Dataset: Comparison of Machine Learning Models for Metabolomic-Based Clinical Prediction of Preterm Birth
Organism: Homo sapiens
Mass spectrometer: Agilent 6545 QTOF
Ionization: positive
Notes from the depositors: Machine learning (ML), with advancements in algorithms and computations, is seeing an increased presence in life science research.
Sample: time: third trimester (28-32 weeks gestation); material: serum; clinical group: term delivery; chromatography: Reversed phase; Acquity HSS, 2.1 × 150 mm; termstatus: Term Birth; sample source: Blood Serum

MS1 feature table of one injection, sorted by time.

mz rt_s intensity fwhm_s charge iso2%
449.243 246 6.3e2 9 - -
398.203 246 6.0e2 10 - -
594.323 247 2.7e3 13 - -
219.099 247 9.6e2 3 - -
275.079 247 7.0e2 8 - -
115.040 247 6.2e2 5 - -
640.359 247 2.5e3 11 1 -
254.174 247 1.2e3 4 - -
127.039 247 9.2e2 4 - -
185.078 247 4.1e3 3 1 -
441.245 247 1.6e3 6 - -
255.120 247 1.5e3 12 - -
255.083 247 7.4e2 5 - -
542.300 248 1.9e3 19 - -
227.125 248 1.4e3 5 - -
339.188 248 7.5e2 3 - -
161.560 248 1.2e3 4 - -
289.124 248 9.2e2 4 - -
632.362 248 5.8e2 6 - -
126.059 248 5.8e2 3 - -
127.056 248 1.8e3 3 - -
260.165 248 1.4e3 3 - -
121.101 248 8.9e2 3 - -
595.327 248 8.4e2 14 - -
289.151 248 7.2e2 21 - -
116.106 248 6.6e2 4 - -
288.179 248 6.4e2 4 - -
242.174 248 5.7e2 4 - -
243.119 249 1.6e3 7 - -
243.138 249 9.9e2 3 - -
186.068 249 7.9e2 3 - -
209.128 249 2.3e3 4 - -
203.139 249 1.4e3 3 - -
202.083 249 1.1e3 4 - -
211.143 249 8.1e2 4 - -
472.240 249 6.5e2 7 - -
344.193 249 4.2e3 7 1 -
163.073 250 4.0e3 3 1 -
141.091 250 1.3e3 4 - -
317.155 250 6.2e2 5 - -
99.080 250 7.4e2 4 - -
245.185 250 3.4e3 3 1 -
221.128 250 2.7e3 3 - -
189.050 250 2.2e3 3 - -
127.074 251 1.3e3 6 - -
183.033 251 1.0e3 3 - -
112.533 251 8.6e2 3 - -
221.078 251 5.7e2 5 - -
257.099 251 2.6e3 3 - -
753.447 251 1.2e3 3 1 -
305.146 251 6.5e2 3 - -
152.036 251 6.2e2 4 - -
207.108 251 3.3e3 3 - -
253.154 251 2.2e3 3 - -
263.051 251 6.7e2 3 - -
671.379 252 7.5e2 28 - -
654.369 252 6.6e2 15 - -
173.080 252 6.0e2 3 - -
160.133 252 3.1e3 3 - -
105.033 252 1.9e3 3 - -
180.066 252 1.6e3 3 - -
114.128 252 1.3e3 3 - -
539.269 252 1.3e3 3 2 -
147.030 252 1.1e3 38 - -
202.047 252 8.4e2 3 - -
778.444 252 8.0e2 13 - -
125.059 252 7.5e2 5 - -
333.146 252 3.2e3 4 1 -
811.455 252 2.7e3 13 1 -
165.052 252 2.0e3 3 - -
509.271 252 9.7e2 17 1 -
345.177 252 8.6e2 4 - -
626.350 253 3.1e3 19 1 -
191.028 253 7.6e2 4 - -
227.149 253 9.3e2 3 - -
193.143 254 1.6e3 6 - -
116.049 254 4.1e3 6 - -
407.187 254 2.8e3 3 1 -
123.080 254 3.7e3 4 1 -
148.562 254 1.7e3 3 - -
301.095 254 1.2e3 3 - -
222.148 254 1.2e3 4 - -
235.093 255 2.9e3 5 1 -
603.789 255 2.7e3 3 2 -
364.221 255 1.1e3 14 - -
706.394 255 8.2e2 12 - -
453.243 255 7.4e2 2 - -
415.511 255 6.5e2 3 - -
538.299 255 5.7e2 10 - -
659.359 255 5.7e2 9 - -
173.107 255 5.6e2 3 - -
950.518 255 7.5e2 16 1 -
610.318 255 6.6e2 7 - -
510.758 255 2.7e3 3 2 -
217.130 255 2.2e3 6 - -
129.091 255 1.6e3 3 - -
166.086 255 1.3e3 4 - -
727.436 255 8.5e2 11 - -
116.107 255 7.8e2 4 - -
513.302 255 6.8e2 3 - -
451.230 255 6.2e2 7 - -
120.080 256 8.4e2 4 - -
294.085 256 8.2e2 6 - -
498.275 256 5.8e2 22 - -
635.350 256 1.6e3 8 1 -
765.419 256 1.4e3 24 - -
675.815 256 1.1e3 3 2 -
61.007 256 7.8e2 35 - -
477.228 256 7.6e2 4 - -
229.104 256 1.8e3 9 - -
361.151 256 1.1e3 5 - -
668.363 256 8.1e2 18 - -
632.300 256 7.1e2 3 2 -
705.392 257 1.9e3 12 - -
253.141 257 1.6e3 3 - -
504.777 257 6.5e2 9 - -
231.058 257 6.3e2 8 - -
653.368 257 2.4e3 17 - -
670.376 257 2.4e3 16 - -
287.141 257 8.1e2 7 - -
179.154 257 7.9e2 3 - -
555.312 257 6.9e2 19 - -
752.431 257 5.7e2 15 - -
162.127 257 6.2e2 4 - -
245.135 258 3.1e3 3 1 -
208.094 258 1.9e3 3 - -
205.083 258 1.8e3 3 - -
177.051 258 1.1e3 5 - -
723.402 258 9.1e2 14 1 -
269.099 258 7.1e2 5 - -
227.089 258 4.4e3 4 1 -
372.219 258 6.3e2 8 - -
889.512 258 5.9e2 10 - -
737.418 258 2.5e3 21 1 -
169.086 258 2.3e3 6 - -
273.130 258 6.8e2 3 - -
187.096 258 6.1e2 3 - -
135.080 259 1.7e3 4 - -
319.167 259 7.7e2 4 - -
267.171 259 6.6e2 6 - -
215.022 259 5.9e2 8 - -
194.115 259 5.7e2 4 - -
363.197 259 3.2e3 3 1 -
254.174 259 2.5e3 3 1 -
234.109 259 1.8e3 3 - -
552.313 259 1.5e3 5 - -
210.043 259 6.4e2 6 - -
255.119 259 1.5e3 12 - -
224.127 259 7.3e2 4 - -
574.356 259 6.4e2 5 - -
389.153 259 6.4e2 3 - -
195.099 260 2.8e3 5 - -
456.248 260 1.2e3 4 1 -
876.488 260 1.1e3 21 - -
109.101 260 9.5e2 5 - -
782.447 260 8.6e2 20 - -
441.738 260 6.6e2 11 - -
432.278 260 2.1e3 3 1 -
825.469 260 5.9e2 17 - -
834.470 260 6.4e2 15 - -
733.328 261 1.3e3 3 2 -
923.526 261 1.2e3 11 - -
214.105 261 2.4e3 3 - -
764.436 261 2.1e3 15 - -
207.062 261 1.7e3 22 - -
419.756 261 1.2e3 12 - -
174.068 261 1.2e3 3 - -
211.132 261 9.9e2 4 - -
283.114 261 9.7e2 6 - -
779.432 261 7.4e2 22 1 -
781.444 261 2.2e3 15 - -
224.164 261 7.5e2 6 - -
196.050 261 6.1e2 3 - -
156.081 262 4.2e3 4 - -
209.078 262 3.8e3 10 - -
197.078 262 2.4e3 5 - -
136.075 262 5.8e2 7 - -
273.095 262 1.6e3 3 - -
400.219 262 1.3e3 15 - -
497.773 262 8.4e2 13 - -
361.181 262 7.5e2 3 - -
154.086 262 2.0e3 3 - -
188.070 262 8.6e2 4 - -
156.102 262 8.2e2 4 - -
217.097 263 2.4e3 3 - -
196.094 263 1.4e3 6 - -
205.096 263 8.0e2 3 - -
583.309 263 6.5e2 8 - -
120.055 263 9.0e2 4 - -
301.174 263 6.0e2 3 - -
242.111 263 5.9e2 3 - -
303.140 263 2.0e3 8 1 -
420.257 263 6.5e2 13 - -
213.110 264 3.3e3 4 - -
620.339 264 8.6e2 15 - -
427.753 264 6.1e2 12 - -
721.388 264 5.8e2 8 1 -
451.213 264 2.0e3 3 1 -
816.460 264 1.2e3 13 - -
161.057 264 8.3e2 3 - -
293.083 264 3.6e3 3 1 -
477.305 264 3.9e3 8 1 -
497.271 264 2.1e3 22 - -
235.070 264 1.2e3 3 - -
377.176 264 9.5e2 3 - -
848.487 265 1.7e3 25 - -
521.255 265 7.7e2 4 - -
269.185 265 7.4e2 4 - -
417.221 265 8.0e2 3 - -
230.084 265 7.1e2 3 - -
183.101 266 1.7e3 5 - -
252.066 266 1.6e3 3 - -
663.381 266 9.8e2 9 - -
360.236 266 6.5e2 3 - -
394.167 266 1.6e3 3 2 -
506.276 266 1.0e3 15 2 -
303.167 266 9.2e2 12 - -
172.133 266 9.0e2 4 - -
111.116 266 8.9e2 3 - -
666.380 266 7.0e2 20 1 -
771.361 266 7.0e2 3 1 -
263.115 266 1.9e3 3 3 -
746.418 267 1.2e3 10 1 24
347.159 267 1.0e3 4 - -
253.149 267 7.0e2 2 - -
171.099 267 1.6e3 4 - -
892.512 267 1.4e3 16 - -
275.136 267 3.7e3 3 1 -
989.565 267 3.6e3 12 1 14
874.502 267 3.3e3 15 - -
561.810 267 1.3e3 11 - -
242.149 267 1.1e3 3 - -
139.075 267 1.1e3 6 - -
486.280 267 9.6e2 11 - -
253.153 267 7.5e2 4 - -
927.528 267 6.5e2 14 1 -
193.083 268 3.2e3 5 - -
209.114 268 1.0e3 5 - -
257.099 268 9.9e2 3 - -
505.272 268 6.2e2 20 2 -
285.129 268 2.3e3 3 1 -
476.304 268 2.0e3 3 - -
258.130 268 1.2e3 10 - -
483.278 268 7.2e2 2 - -
212.118 269 3.4e3 3 - -
251.088 269 1.7e3 4 - -
475.290 269 1.2e3 13 2 -
483.284 269 7.2e2 8 2 -
893.515 269 7.0e2 17 - -
254.174 269 2.3e3 3 1 -
875.504 269 1.7e3 16 - -
207.098 269 1.2e3 9 - -
565.189 269 7.7e2 3 2 -
179.067 269 1.6e3 5 - -
407.223 269 1.5e3 4 - -
849.489 269 7.6e2 22 - -
987.561 269 7.3e2 27 - -
185.128 270 1.7e3 3 - -
511.286 270 1.1e3 17 - -
126.091 270 9.3e2 4 - -
155.106 270 8.2e2 4 - -
120.080 270 1.9e3 3 - -
240.179 270 1.0e3 3 - -
731.407 270 8.5e2 11 - -
344.193 270 8.1e2 4 - -
531.325 270 8.0e2 12 - -
749.417 270 9.3e2 8 - -
153.090 270 8.0e2 9 - -
175.073 271 2.8e3 3 - -
774.449 271 6.2e2 15 - -
552.805 272 1.7e3 11 1 -
530.823 272 1.0e3 12 1 -
562.312 272 8.5e2 10 - -
542.314 272 6.7e2 11 2 -
504.278 272 5.8e2 17 - -
186.112 272 5.8e2 4 - -
566.329 272 3.4e3 10 1 -
197.115 272 3.2e3 4 1 -
608.339 272 2.1e3 17 1 -
857.486 272 8.2e2 10 1 -
560.807 272 6.5e2 19 2 -
495.239 273 1.4e3 3 - -
986.572 273 1.2e3 18 - -
191.028 273 1.1e3 4 - -
617.344 273 1.3e3 10 2 -
553.307 273 1.1e3 14 - -
129.091 273 1.1e3 5 - -
541.814 273 1.0e3 10 - -
124.990 273 6.2e2 3 - -
565.281 273 9.2e2 4 - -
210.110 274 2.0e3 3 - -
166.086 274 1.4e3 4 - -
608.841 274 1.2e3 8 2 -
960.556 274 6.6e2 21 - -
269.099 274 3.2e3 3 1 -
386.203 274 2.4e3 4 1 -
253.140 274 1.6e3 5 - -
313.664 274 9.6e2 4 - -
111.080 274 8.7e2 6 - -
163.549 274 6.0e2 3 - -
777.447 274 5.8e2 28 - -
294.690 274 1.1e3 5 2 -
248.125 274 1.1e3 3 - -
224.127 274 8.6e2 3 - -
616.341 274 6.7e2 16 2 -
588.373 275 3.3e3 4 1 -
218.175 275 1.9e3 3 1 -
664.376 275 1.1e3 16 - -
672.878 275 1.0e3 15 - -
257.135 275 1.3e3 3 - -
358.209 275 1.1e3 3 - -
283.164 276 3.6e3 2 1 -
324.142 276 2.5e3 5 1 -
123.080 276 2.2e3 5 - -
985.570 276 2.1e3 15 - -
959.555 276 1.1e3 24 - -
121.101 276 7.2e2 5 - -
206.078 276 6.1e2 5 - -
929.545 276 4.4e3 12 1 -
199.131 276 1.5e3 4 - -
237.161 276 8.6e2 4 - -
520.331 276 1.3e3 3 1 -
586.858 276 6.9e2 10 - -
842.475 276 6.0e2 19 - -
347.166 277 1.3e3 7 - -
481.275 277 6.2e2 5 - -
337.211 277 2.2e3 4 1 -
402.234 277 1.5e3 4 1 -
245.087 277 1.2e3 5 - -
586.357 277 1.0e3 12 - -
104.043 278 3.8e3 4 - -
118.050 278 1.3e3 4 - -
143.060 278 1.1e3 5 - -
641.891 278 7.4e2 11 1 -
83.530 278 6.9e2 4 - -
58.065 278 4.2e3 4 - -
251.146 278 2.9e3 3 2 -
193.075 278 2.0e3 4 - -
138.062 278 1.9e3 5 - -
393.181 278 1.2e3 3 - -
114.091 278 5.7e2 5 - -
287.150 278 6.5e2 2 - -
393.195 278 6.4e2 3 - -
451.249 279 7.8e2 4 - -
642.391 279 6.7e2 11 - -
139.075 279 1.4e3 5 - -
265.103 279 1.1e3 5 - -
135.080 279 1.1e3 6 - -
106.991 279 5.7e2 5 - -
252.159 279 9.0e2 4 - -
469.276 279 8.7e2 6 - -
234.121 280 5.8e2 3 - -
195.099 280 3.0e3 5 - -
192.101 280 1.9e3 3 - -
223.143 280 1.2e3 4 - -
931.544 280 6.0e2 15 - -
609.307 280 7.5e2 3 - -
407.222 280 5.7e2 4 - -
307.099 281 1.3e3 3 - -
268.190 281 1.1e3 4 - -
137.096 281 8.6e2 6 - -
539.265 281 8.1e2 4 - -
199.027 281 6.8e2 4 - -
144.549 281 5.9e2 8 - -
615.346 281 5.9e2 22 - -
183.062 281 3.2e3 4 - -
663.874 281 1.3e3 14 1 -
205.044 281 1.1e3 3 - -
369.197 281 6.2e2 14 - -
120.531 281 6.0e2 3 - -
233.114 281 2.0e3 4 - -
279.119 281 8.5e2 7 - -
673.380 282 8.2e2 15 2 -
350.224 282 1.3e3 11 - -
622.354 282 9.0e2 20 - -
750.426 282 7.4e2 12 - -
471.195 282 5.9e2 4 - -
163.549 282 4.0e3 3 2 -
250.143 282 1.7e3 3 - -
257.135 282 1.4e3 3 - -
471.736 282 7.4e2 3 - -
285.064 282 7.4e2 3 - -
266.096 282 6.6e2 2 - -
261.156 282 6.3e2 4 - -
169.086 283 1.8e3 4 - -
283.151 283 1.0e3 6 - -
298.127 283 8.1e2 3 - -
289.101 283 6.9e2 4 - -
467.263 283 6.8e2 3 - -
697.423 283 6.3e2 15 - -
679.885 283 5.8e2 10 2 -
335.135 283 3.6e3 3 1 -
386.203 283 2.4e3 3 1 -
143.118 283 1.8e3 3 - -
719.408 283 1.6e3 20 2 -
143.036 283 1.5e3 4 - -
291.080 283 1.3e3 3 - -
699.440 283 1.2e3 8 - -
806.460 283 7.9e2 12 1 -
559.263 283 7.6e2 2 - -
